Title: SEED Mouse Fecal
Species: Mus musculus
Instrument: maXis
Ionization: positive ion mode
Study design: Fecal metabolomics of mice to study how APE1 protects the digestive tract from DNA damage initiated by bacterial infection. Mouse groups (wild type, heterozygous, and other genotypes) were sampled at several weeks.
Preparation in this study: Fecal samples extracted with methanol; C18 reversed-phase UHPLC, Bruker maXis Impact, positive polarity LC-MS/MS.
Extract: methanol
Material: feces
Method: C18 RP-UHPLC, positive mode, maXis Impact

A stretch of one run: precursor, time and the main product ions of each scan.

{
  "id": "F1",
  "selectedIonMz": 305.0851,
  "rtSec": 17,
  "data": [[305.084,1000],[140.003,206],[98.977,195],[84.081,173],[155.018,128],[219.018,125],[147.114,110],[161.031,104],[144.982,99],[130.089,97],[158.015,96],[229.005,85],[162.991,84],[184.944,82],[169.030,78],[143.020,77],[189.015,76],[166.953,74],[185.030,70],[129.004,69],[173.032,69],[186.075,68]]
}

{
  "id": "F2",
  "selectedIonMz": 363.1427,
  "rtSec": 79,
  "data": [[304.093,1000],[260.103,480],[278.113,413],[305.100,156],[86.036,125],[188.069,111],[176.072,102],[110.070,100],[167.107,81],[279.113,81],[233.091,73],[261.101,73],[69.009,66],[146.059,65],[318.223,65],[319.192,65],[150.059,63],[231.078,62],[200.071,60],[203.085,56],[113.069,49],[148.067,48]]
}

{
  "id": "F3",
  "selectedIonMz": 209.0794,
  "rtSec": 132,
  "data": [[162.055,1000],[144.045,398],[116.050,180],[163.058,171],[134.060,117],[145.049,38],[135.063,33],[106.067,30],[164.060,28],[112.991,26],[103.056,25],[117.055,23],[105.072,22],[121.065,21],[107.046,21],[120.083,20]]
}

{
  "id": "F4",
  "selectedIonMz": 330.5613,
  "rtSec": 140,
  "data": [[162.055,1000],[264.019,209],[282.029,195],[246.008,177],[202.018,130],[220.028,118],[163.059,91],[238.040,70],[208.061,62],[144.045,61],[268.192,47],[174.023,42],[192.035,40],[256.050,39],[210.045,38],[130.088,36],[236.024,35],[200.002,35],[206.012,35],[190.051,34],[184.007,33],[224.026,33]]
}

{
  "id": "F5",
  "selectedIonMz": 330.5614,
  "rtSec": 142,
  "data": [[162.056,1000],[246.008,217],[282.029,207],[264.019,196],[202.018,160],[220.030,108],[163.059,98],[238.040,70],[174.023,52],[190.051,51],[144.046,50],[192.034,46],[256.050,42],[283.033,37],[200.002,37],[268.192,36],[300.040,35],[206.012,35],[208.061,32],[134.061,32],[254.034,29],[218.014,29]]
}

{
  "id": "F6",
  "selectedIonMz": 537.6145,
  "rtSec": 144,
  "data": [[162.055,1000],[453.060,479],[190.051,439],[208.060,382],[260.199,305],[282.029,288],[264.018,245],[246.010,181],[136.077,164],[279.099,163],[147.114,141],[454.064,136],[129.103,132],[332.098,130],[471.074,113],[314.084,112],[163.059,100],[86.098,85],[251.104,84],[331.177,83],[130.088,69],[201.127,65]]
}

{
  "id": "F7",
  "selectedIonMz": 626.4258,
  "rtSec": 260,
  "data": [[623.033,1000],[624.033,280],[626.424,165],[541.011,112],[466.235,89],[227.176,61],[467.242,59],[298.215,50],[216.138,45],[559.021,42],[478.993,37],[591.320,34],[622.028,31],[327.170,31],[115.088,31],[477.991,31],[199.181,30],[513.346,30],[608.412,29],[542.013,28],[393.971,26],[540.012,25]]
}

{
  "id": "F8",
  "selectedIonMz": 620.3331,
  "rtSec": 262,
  "data": [[540.007,1000],[206.118,713],[454.272,434],[477.990,414],[277.192,412],[558.017,332],[472.281,315],[475.995,261],[393.973,221],[455.988,220],[455.271,169],[413.978,160],[620.334,138],[541.010,131],[415.974,128],[473.285,124],[331.955,104],[207.122,99],[278.195,92],[351.961,83],[289.945,77],[457.984,65]]
}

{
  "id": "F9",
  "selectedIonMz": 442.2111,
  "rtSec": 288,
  "data": [[137.061,1000],[308.068,459],[351.088,313],[177.055,310],[145.029,118],[325.108,106],[353.249,105],[250.146,105],[309.072,97],[352.090,95],[138.063,94],[371.259,94],[439.188,92],[247.122,92],[422.163,81],[151.075,80],[264.146,65],[135.081,59],[149.061,59],[175.040,58],[267.174,58],[293.149,55]]
}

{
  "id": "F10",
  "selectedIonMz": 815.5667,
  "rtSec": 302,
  "data": [[353.249,1000],[389.270,540],[371.259,497],[335.239,269],[354.252,249],[355.263,213],[407.281,193],[373.273,153],[390.274,142],[372.263,129],[271.170,101],[245.155,88],[336.242,66],[408.283,61],[356.267,60],[307.244,59],[243.139,50],[317.227,44],[253.161,34],[374.277,31],[325.253,29],[337.251,27]]
}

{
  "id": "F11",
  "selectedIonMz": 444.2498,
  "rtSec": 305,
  "data": [[138.092,1000],[251.176,495],[122.061,188],[207.150,179],[444.250,146],[140.107,112],[235.145,78],[139.095,77],[252.180,73],[279.172,68],[429.231,37],[124.077,36],[233.167,35],[120.082,33],[94.066,26],[253.188,25],[130.050,23],[400.222,23],[122.097,21],[166.086,20],[208.154,20],[280.175,19]]
}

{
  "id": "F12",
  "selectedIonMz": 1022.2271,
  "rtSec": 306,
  "data": [[373.275,1000],[355.264,712],[391.285,687],[374.278,272],[356.268,182],[392.289,180],[337.254,89],[817.582,53],[375.281,40],[159.118,36],[818.584,32],[393.292,30],[357.270,28],[338.257,26],[343.264,20],[319.243,18],[161.133,13],[345.279,13],[173.134,11],[819.589,10]]
}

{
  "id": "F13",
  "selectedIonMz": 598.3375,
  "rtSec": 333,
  "data": [[162.056,1000],[208.061,590],[190.050,437],[163.059,105],[209.065,75],[191.054,54],[355.264,53],[146.060,34],[337.252,21],[356.267,17],[144.045,14],[159.117,12],[373.275,11]]
}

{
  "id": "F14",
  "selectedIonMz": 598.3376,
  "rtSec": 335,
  "data": [[162.056,1000],[208.061,480],[190.051,379],[163.059,95],[209.065,58],[355.264,45],[191.054,45],[146.061,31],[337.253,30],[188.072,18],[159.117,13],[319.242,13],[144.046,11],[356.267,10],[180.104,10]]
}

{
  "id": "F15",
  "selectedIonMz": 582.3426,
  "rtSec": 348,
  "data": [[146.061,1000],[192.066,570],[174.056,538],[147.064,104],[193.070,76],[355.264,68],[175.059,65],[162.055,41],[128.050,37],[337.253,34],[190.050,18],[208.061,17],[356.267,17],[373.274,15],[213.162,13],[159.118,11]]
}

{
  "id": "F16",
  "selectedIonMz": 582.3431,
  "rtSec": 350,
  "data": [[146.061,1000],[192.066,534],[174.055,496],[147.064,119],[162.056,100],[355.266,69],[193.071,55],[208.061,55],[175.059,52],[128.051,51],[190.051,37],[357.278,37],[337.253,31],[155.081,29],[356.266,27],[123.042,26],[127.090,19],[209.075,18],[191.050,18],[197.082,18],[123.081,17],[175.113,17]]
}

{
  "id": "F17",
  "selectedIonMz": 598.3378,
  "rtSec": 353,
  "data": [[162.056,1000],[208.061,707],[190.051,468],[355.264,438],[356.267,119],[163.059,98],[209.064,97],[191.054,54],[245.154,34],[146.061,32],[337.252,22],[247.171,19],[199.150,19],[213.164,17],[273.186,16],[357.270,15],[145.102,15],[159.118,14],[227.144,14],[319.243,13],[147.117,13],[227.181,12]]
}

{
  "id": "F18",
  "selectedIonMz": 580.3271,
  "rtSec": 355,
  "data": [[162.056,1000],[355.265,759],[146.062,618],[208.061,574],[190.051,488],[192.067,352],[174.056,324],[356.269,225],[209.064,116],[163.059,85],[245.153,71],[147.063,62],[191.054,59],[161.133,53],[357.280,53],[175.059,40],[271.180,36],[335.217,35],[128.050,33],[247.172,32],[273.187,32],[147.118,31]]
}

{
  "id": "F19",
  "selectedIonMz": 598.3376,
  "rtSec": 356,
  "data": [[162.056,1000],[208.061,621],[355.264,450],[190.051,442],[356.267,132],[163.059,99],[209.064,76],[191.054,53],[245.155,32],[337.254,21],[213.164,21],[357.270,19],[247.169,18],[147.117,17],[227.143,17],[227.180,16],[144.045,15],[199.148,15],[145.102,15],[159.118,15],[273.186,15],[319.243,14]]
}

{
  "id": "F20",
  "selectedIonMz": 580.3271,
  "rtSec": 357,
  "data": [[146.061,1000],[192.067,594],[174.056,553],[355.264,265],[162.055,187],[147.064,125],[208.060,77],[190.051,59],[356.265,57],[193.070,56],[175.059,51],[337.256,48],[128.051,44],[159.117,33],[123.044,25],[373.271,24],[121.101,20],[199.151,20],[245.151,19],[161.133,19],[335.226,17],[101.062,16]]
}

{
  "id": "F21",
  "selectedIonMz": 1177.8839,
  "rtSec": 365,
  "data": [[357.280,1000],[358.283,377],[375.290,255],[785.592,205],[786.596,111],[339.269,90],[376.293,68],[359.286,47],[767.582,42],[787.599,29],[393.300,29],[340.273,24],[768.585,22],[321.258,13],[243.212,13],[195.139,12],[357.817,12],[215.180,11]]
}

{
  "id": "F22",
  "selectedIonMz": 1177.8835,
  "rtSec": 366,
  "data": [[357.280,1000],[358.283,268],[375.290,157],[785.591,94],[339.269,65],[786.595,50],[376.293,41],[359.286,35],[767.581,20],[340.272,17],[393.300,16],[787.598,15],[373.275,14],[768.583,11],[195.139,10]]
}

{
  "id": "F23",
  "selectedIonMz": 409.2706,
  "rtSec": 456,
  "data": [[113.000,1000],[169.027,756],[223.094,125],[237.109,110],[335.169,97],[135.117,85],[209.079,79],[221.114,78],[197.078,78],[181.087,69],[123.043,63],[121.102,59],[193.084,59],[125.095,58],[135.077,58],[179.106,58],[251.086,58],[407.234,57],[137.056,53],[347.187,51],[123.084,50],[211.099,50]]
}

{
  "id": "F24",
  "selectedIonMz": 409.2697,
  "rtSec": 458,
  "data": [[113.000,1000],[169.027,549],[123.043,212],[193.082,151],[123.081,141],[163.073,114],[95.085,76],[123.117,74],[223.094,74],[109.102,73],[407.204,71],[407.241,69],[209.077,68],[323.146,61],[407.285,61],[349.163,60],[109.063,58],[165.095,57],[335.167,57],[293.168,54],[121.099,49],[139.074,49]]
}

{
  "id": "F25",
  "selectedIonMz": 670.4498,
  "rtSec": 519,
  "data": [[670.451,1000],[650.642,175],[282.280,121],[300.288,119],[651.641,100],[264.268,95],[123.041,79],[181.084,76],[329.154,74],[223.093,73],[137.059,71],[197.080,63],[318.301,59],[237.108,58],[255.121,52],[668.652,46],[179.068,44],[295.151,44],[389.249,41],[235.131,41],[209.076,40],[265.253,37]]
}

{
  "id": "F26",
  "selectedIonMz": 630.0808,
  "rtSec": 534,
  "data": [[630.072,1000],[329.157,306],[123.042,292],[355.069,224],[137.057,205],[255.121,200],[223.063,173],[209.078,141],[181.084,140],[357.066,116],[193.082,115],[371.094,110],[195.098,109],[307.144,107],[311.143,104],[356.067,104],[237.108,103],[117.091,103],[251.123,96],[197.077,96],[253.104,89],[267.118,88]]
}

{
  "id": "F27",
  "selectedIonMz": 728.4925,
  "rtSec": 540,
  "data": [[728.493,1000],[123.041,58],[181.084,38],[137.057,37],[209.075,31],[175.133,28],[329.155,27],[197.078,26],[195.098,23],[237.107,21],[447.292,20],[117.092,20],[313.158,19],[253.102,19],[183.063,18],[221.114,16],[211.095,16],[725.124,16],[193.085,16],[389.250,16],[153.054,16],[255.121,15]]
}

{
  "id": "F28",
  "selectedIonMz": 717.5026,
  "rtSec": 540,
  "data": [[117.091,1000],[389.249,897],[447.293,872],[505.333,823],[123.042,814],[175.132,620],[563.373,614],[621.410,597],[115.076,501],[197.079,487],[193.083,442],[313.196,423],[255.121,409],[679.458,401],[209.078,391],[233.176,386],[195.100,366],[137.057,357],[329.157,348],[99.081,344],[183.063,331],[341.156,297]]
}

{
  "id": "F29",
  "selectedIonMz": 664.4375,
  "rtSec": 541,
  "data": [[664.430,1000],[650.641,180],[282.279,116],[264.268,101],[123.042,101],[197.077,87],[329.155,86],[137.057,78],[181.083,74],[300.290,74],[255.118,71],[175.132,67],[157.124,66],[211.095,63],[117.090,62],[661.479,58],[223.092,57],[153.050,56],[209.077,56],[357.151,55],[195.097,54],[193.083,49]]
}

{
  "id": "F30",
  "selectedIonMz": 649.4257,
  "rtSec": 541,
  "data": [[649.421,1000],[123.041,172],[329.157,165],[137.057,140],[197.078,121],[255.121,111],[647.441,106],[195.101,102],[237.109,100],[193.085,94],[647.316,92],[211.094,90],[265.105,84],[335.182,81],[271.115,81],[341.156,81],[181.083,80],[313.161,78],[345.151,76],[295.151,73],[99.082,72],[253.142,70]]
}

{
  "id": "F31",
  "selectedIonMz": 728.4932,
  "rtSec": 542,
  "data": [[728.489,1000],[123.042,106],[137.057,64],[117.090,58],[195.100,55],[181.084,49],[329.159,48],[133.086,48],[209.078,41],[255.117,40],[197.077,39],[369.186,38],[193.082,37],[309.130,37],[295.149,34],[726.787,33],[115.076,31],[123.082,31],[237.108,30],[223.094,29],[281.136,29],[383.166,29]]
}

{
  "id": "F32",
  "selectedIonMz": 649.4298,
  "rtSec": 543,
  "data": [[649.423,1000],[329.153,129],[123.042,114],[181.081,96],[117.091,91],[255.120,88],[197.079,83],[175.131,72],[267.120,67],[647.477,67],[133.086,65],[345.157,63],[209.079,62],[221.116,61],[211.093,61],[647.443,60],[137.058,55],[237.108,55],[193.085,54],[195.099,53],[389.249,51],[89.060,48]]
}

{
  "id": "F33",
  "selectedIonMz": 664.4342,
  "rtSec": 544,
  "data": [[664.431,1000],[650.641,345],[123.041,244],[282.279,219],[197.077,183],[329.154,172],[195.097,151],[237.108,147],[661.500,146],[211.095,140],[300.293,135],[223.095,132],[137.057,119],[341.158,111],[264.272,104],[209.077,94],[651.643,92],[181.085,92],[255.121,91],[117.091,88],[251.127,88],[309.132,87]]
}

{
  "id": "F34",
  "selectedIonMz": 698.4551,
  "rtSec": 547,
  "data": [[698.453,1000],[554.510,81],[123.042,75],[237.110,65],[255.120,55],[329.149,48],[181.085,46],[209.078,44],[117.092,44],[197.077,41],[267.119,40],[89.059,39],[133.085,38],[253.104,37],[555.513,35],[311.147,34],[121.062,34],[195.100,33],[300.291,31],[137.057,30],[307.149,29],[251.127,28]]
}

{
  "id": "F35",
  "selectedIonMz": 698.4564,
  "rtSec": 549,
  "data": [[698.451,1000],[554.510,140],[123.042,139],[197.079,71],[137.058,67],[181.083,62],[223.092,61],[311.145,58],[555.518,54],[195.098,53],[117.091,52],[209.077,46],[211.093,45],[329.156,44],[385.179,44],[221.115,44],[267.119,42],[309.128,39],[251.126,39],[351.173,38],[341.155,38],[255.120,37]]
}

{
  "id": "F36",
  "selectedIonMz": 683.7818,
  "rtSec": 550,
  "data": [[683.778,1000],[123.042,68],[181.083,62],[197.078,60],[183.062,55],[117.091,51],[195.099,50],[137.057,50],[223.094,48],[193.085,43],[209.078,42],[237.110,39],[447.287,36],[211.093,36],[295.152,36],[123.080,34],[329.158,32],[369.186,31],[495.276,29],[251.125,29],[239.131,28],[505.327,27]]
}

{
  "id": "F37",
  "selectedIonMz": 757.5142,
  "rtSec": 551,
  "data": [[757.512,1000],[117.091,39],[137.057,22],[133.085,22],[329.153,20],[123.040,19],[255.119,18],[181.083,17],[389.242,16],[175.132,15],[197.078,14],[209.079,13],[251.125,13],[698.449,13],[233.176,13],[563.370,13],[755.450,12],[447.287,12],[221.113,12],[441.206,11],[195.098,11],[387.198,11]]
}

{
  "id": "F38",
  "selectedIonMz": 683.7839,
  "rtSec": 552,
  "data": [[683.778,1000],[123.042,104],[137.058,81],[197.078,68],[209.079,67],[329.156,64],[237.108,62],[193.084,57],[255.118,53],[181.082,49],[117.092,45],[195.098,42],[175.133,40],[389.247,38],[253.104,37],[179.068,37],[211.096,36],[323.146,36],[325.161,35],[447.293,35],[341.158,35],[621.415,33]]
}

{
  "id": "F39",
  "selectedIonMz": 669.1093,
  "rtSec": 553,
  "data": [[669.103,1000],[650.642,165],[282.279,119],[300.286,105],[651.643,93],[264.268,77],[181.082,74],[329.156,72],[117.091,66],[197.078,65],[237.110,62],[318.302,61],[123.041,59],[193.084,52],[137.058,44],[563.370,44],[223.093,41],[369.185,40],[267.121,38],[621.417,38],[255.118,38],[211.094,37]]
}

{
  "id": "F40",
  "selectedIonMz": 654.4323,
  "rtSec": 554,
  "data": [[654.426,1000],[123.041,80],[329.155,64],[137.057,59],[197.078,51],[237.108,48],[209.077,47],[193.083,46],[117.092,43],[393.209,43],[181.084,41],[195.099,39],[255.118,37],[123.080,37],[389.245,36],[223.095,35],[311.145,35],[235.130,35],[323.149,32],[447.292,32],[175.133,30],[277.140,29]]
}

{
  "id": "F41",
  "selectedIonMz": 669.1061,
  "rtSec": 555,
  "data": [[669.101,1000],[650.641,275],[282.278,187],[123.041,182],[197.078,143],[300.286,130],[264.267,122],[651.643,122],[181.083,111],[318.297,105],[237.109,96],[329.154,88],[209.077,76],[137.056,75],[667.362,75],[255.118,68],[195.100,66],[311.146,65],[368.386,65],[367.174,63],[253.104,57],[117.091,56]]
}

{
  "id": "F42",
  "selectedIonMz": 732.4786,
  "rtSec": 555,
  "data": [[732.475,1000],[554.510,100],[282.281,55],[123.042,55],[197.078,50],[594.578,48],[555.516,46],[329.156,43],[255.118,40],[572.524,39],[137.055,34],[237.112,34],[117.090,30],[221.113,27],[536.502,25],[300.284,25],[175.132,24],[181.083,24],[415.189,21],[729.560,19],[195.098,19],[387.201,19]]
}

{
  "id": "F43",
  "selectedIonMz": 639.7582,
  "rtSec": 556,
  "data": [[639.751,1000],[137.058,75],[123.041,61],[181.084,60],[329.156,52],[209.078,52],[264.269,50],[117.090,47],[193.084,42],[341.154,39],[197.078,39],[175.131,38],[267.120,37],[255.119,36],[183.064,33],[637.314,32],[636.410,31],[295.150,31],[237.111,31],[133.086,30],[277.141,30],[123.078,28]]
}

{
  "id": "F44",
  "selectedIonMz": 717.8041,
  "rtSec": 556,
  "data": [[717.798,1000],[197.079,51],[137.057,43],[181.082,42],[209.077,40],[255.119,40],[716.203,38],[117.090,36],[329.155,35],[267.119,33],[385.183,29],[123.040,29],[193.083,27],[253.102,27],[133.085,27],[99.080,26],[237.111,25],[87.045,24],[179.105,23],[195.097,23],[715.551,23],[345.149,22]]
}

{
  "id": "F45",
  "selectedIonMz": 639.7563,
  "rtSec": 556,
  "data": [[639.751,1000],[123.042,102],[264.268,76],[329.156,61],[209.077,54],[117.091,51],[237.108,49],[211.093,48],[255.119,48],[181.083,47],[123.079,45],[137.056,43],[505.329,43],[447.292,42],[253.106,41],[195.097,41],[193.083,40],[341.156,39],[389.248,35],[295.148,34],[637.419,34],[239.088,33]]
}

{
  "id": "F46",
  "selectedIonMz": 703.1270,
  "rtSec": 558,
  "data": [[703.123,1000],[184.073,87],[123.042,70],[181.083,54],[255.120,45],[117.092,44],[197.079,41],[209.077,37],[137.056,35],[99.081,33],[193.083,29],[311.144,25],[385.179,25],[329.159,25],[701.513,24],[233.174,23],[195.097,23],[253.102,23],[267.121,23],[211.093,22],[237.108,21],[235.128,21]]
}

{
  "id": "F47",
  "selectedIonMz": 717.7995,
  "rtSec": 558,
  "data": [[717.799,1000],[123.041,65],[209.076,50],[197.078,49],[255.118,42],[137.057,39],[716.201,38],[133.085,38],[115.075,37],[329.156,35],[195.099,35],[181.083,34],[341.154,33],[237.107,31],[385.176,31],[99.080,29],[311.146,27],[403.192,25],[369.186,25],[715.542,24],[401.175,23],[81.032,23]]
}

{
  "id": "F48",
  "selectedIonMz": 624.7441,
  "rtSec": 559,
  "data": [[622.023,1000],[623.026,175],[540.002,112],[477.985,45],[624.740,40],[558.012,35],[393.967,28],[475.990,27],[455.985,25],[413.975,17],[331.953,17],[415.968,15],[351.958,13],[541.004,13]]
}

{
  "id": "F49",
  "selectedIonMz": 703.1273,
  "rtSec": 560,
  "data": [[703.124,1000],[184.072,99],[123.040,58],[137.057,54],[255.119,41],[181.083,39],[209.077,39],[701.565,37],[117.090,33],[197.079,33],[211.092,30],[115.075,29],[701.523,27],[123.080,27],[325.157,27],[329.151,26],[195.099,26],[343.169,25],[133.085,25],[253.142,25],[193.083,24],[491.298,23]]
}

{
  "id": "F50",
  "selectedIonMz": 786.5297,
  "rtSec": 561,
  "data": [[786.531,1000],[117.091,24],[389.245,21],[175.134,20],[447.293,20],[563.366,19],[621.413,16],[123.041,16],[505.331,16],[137.056,16],[679.453,13],[115.077,13],[209.076,11],[195.098,11],[403.191,10],[99.080,9],[123.079,9],[737.501,9],[255.118,9],[732.140,8],[211.092,8],[732.482,8]]
}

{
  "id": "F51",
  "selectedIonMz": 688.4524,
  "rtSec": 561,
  "data": [[688.448,1000],[123.042,93],[329.155,62],[237.107,48],[137.056,47],[181.082,45],[197.077,44],[117.090,42],[255.118,42],[175.132,41],[115.075,37],[341.153,36],[209.078,36],[195.098,34],[211.092,31],[385.182,31],[685.531,29],[251.124,28],[369.182,27],[311.146,26],[99.079,26],[253.103,25]]
}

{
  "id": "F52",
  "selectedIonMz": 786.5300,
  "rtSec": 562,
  "data": [[786.531,1000],[117.091,26],[447.290,24],[505.331,23],[123.041,20],[181.083,17],[115.074,16],[223.091,16],[197.079,16],[175.131,15],[766.502,15],[389.247,15],[255.119,15],[737.493,14],[195.096,13],[209.079,12],[237.107,11],[295.152,11],[157.104,11],[329.155,11],[621.418,11],[186.120,10]]
}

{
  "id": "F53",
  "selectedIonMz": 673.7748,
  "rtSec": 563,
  "data": [[673.769,1000],[672.171,136],[671.919,104],[123.041,92],[329.152,69],[137.056,55],[117.091,53],[197.076,51],[181.082,47],[255.117,45],[671.513,42],[223.092,40],[447.291,34],[209.074,34],[193.083,33],[195.097,31],[183.061,29],[267.118,28],[115.074,27],[625.364,27],[175.131,27],[237.107,24]]
}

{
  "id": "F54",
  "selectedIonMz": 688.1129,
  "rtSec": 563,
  "data": [[688.110,1000],[123.040,72],[329.152,69],[355.067,60],[181.082,59],[255.116,46],[137.056,44],[197.077,42],[99.080,40],[195.098,40],[359.025,38],[341.016,35],[385.179,35],[209.076,34],[237.108,34],[223.061,33],[175.132,32],[253.103,31],[356.065,30],[387.196,30],[295.148,30],[211.090,29]]
}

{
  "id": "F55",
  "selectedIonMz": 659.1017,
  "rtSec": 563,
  "data": [[659.094,1000],[123.041,83],[137.056,75],[329.152,72],[117.090,51],[341.152,49],[657.490,46],[181.082,45],[255.117,45],[193.081,43],[133.084,43],[175.132,42],[195.098,40],[209.077,39],[251.120,38],[211.092,31],[345.145,30],[447.282,29],[357.146,29],[269.140,28],[197.075,27],[233.172,27]]
}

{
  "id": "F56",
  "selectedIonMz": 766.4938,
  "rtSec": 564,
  "data": [[766.492,1000],[123.040,35],[329.151,31],[137.056,31],[175.130,30],[117.090,26],[99.080,23],[193.081,20],[211.091,19],[181.081,19],[115.075,19],[197.075,18],[255.117,17],[166.088,17],[133.084,16],[144.075,16],[237.105,14],[223.093,13],[157.122,13],[763.479,13],[108.086,13],[97.064,13]]
}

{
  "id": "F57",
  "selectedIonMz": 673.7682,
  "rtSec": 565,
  "data": [[673.765,1000],[672.168,71],[123.039,54],[329.152,46],[181.080,46],[255.114,46],[447.281,41],[671.918,38],[671.510,37],[137.056,36],[197.077,35],[505.320,33],[237.107,33],[195.099,31],[369.175,30],[117.090,29],[389.240,24],[123.079,24],[621.410,23],[209.075,20],[563.352,20],[671.356,20]]
}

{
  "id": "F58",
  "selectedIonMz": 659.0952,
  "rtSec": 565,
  "data": [[659.089,1000],[123.041,63],[657.493,52],[329.150,47],[447.283,40],[195.097,38],[117.090,36],[255.116,32],[133.083,30],[197.075,29],[639.385,28],[341.150,25],[389.244,25],[181.081,25],[175.129,24],[267.115,24],[115.074,24],[193.081,23],[221.113,21],[237.105,21],[369.185,21],[563.366,20]]
}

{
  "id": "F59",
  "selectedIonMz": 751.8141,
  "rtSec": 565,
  "data": [[751.812,1000],[123.041,41],[197.076,29],[117.088,28],[329.152,23],[175.131,22],[195.097,22],[181.079,19],[193.080,18],[166.090,18],[223.089,16],[237.107,16],[209.074,16],[99.079,15],[137.056,14],[157.120,13],[183.060,13],[387.191,12],[179.063,12],[443.216,12],[349.175,11],[251.122,11]]
}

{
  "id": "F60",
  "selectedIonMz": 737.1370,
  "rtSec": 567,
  "data": [[737.133,1000],[594.567,42],[197.074,42],[123.039,35],[209.074,35],[329.146,25],[137.055,24],[193.078,23],[683.096,23],[133.084,21],[117.088,19],[682.763,17],[595.567,17],[295.143,16],[237.104,16],[177.110,15],[735.440,15],[311.138,15],[181.079,14],[253.101,14],[223.091,14],[255.114,14]]
}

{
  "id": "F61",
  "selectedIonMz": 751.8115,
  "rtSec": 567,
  "data": [[751.809,1000],[123.039,45],[209.074,45],[197.075,38],[117.089,31],[99.079,31],[255.115,31],[175.129,30],[137.054,29],[237.105,28],[115.073,27],[193.080,24],[181.077,24],[267.114,23],[329.150,23],[221.111,22],[123.080,21],[419.234,19],[385.169,18],[403.185,18],[133.084,18],[749.501,17]]
}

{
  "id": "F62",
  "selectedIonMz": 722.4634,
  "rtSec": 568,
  "data": [[722.460,1000],[123.039,51],[719.689,46],[255.114,39],[197.075,37],[719.947,37],[99.078,31],[719.441,26],[209.073,26],[137.057,24],[403.186,21],[329.148,21],[237.106,21],[175.131,20],[117.090,19],[720.187,18],[181.081,18],[193.078,18],[251.122,18],[133.084,18],[177.109,17],[115.073,17]]
}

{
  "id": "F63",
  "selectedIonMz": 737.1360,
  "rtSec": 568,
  "data": [[737.135,1000],[594.567,67],[123.040,49],[197.074,37],[209.075,29],[117.089,28],[115.073,25],[595.574,24],[137.055,23],[255.114,22],[144.073,22],[181.082,21],[177.109,21],[237.105,20],[195.096,19],[157.119,19],[233.169,19],[735.548,17],[735.358,17],[123.079,17],[329.155,16],[223.089,15]]
}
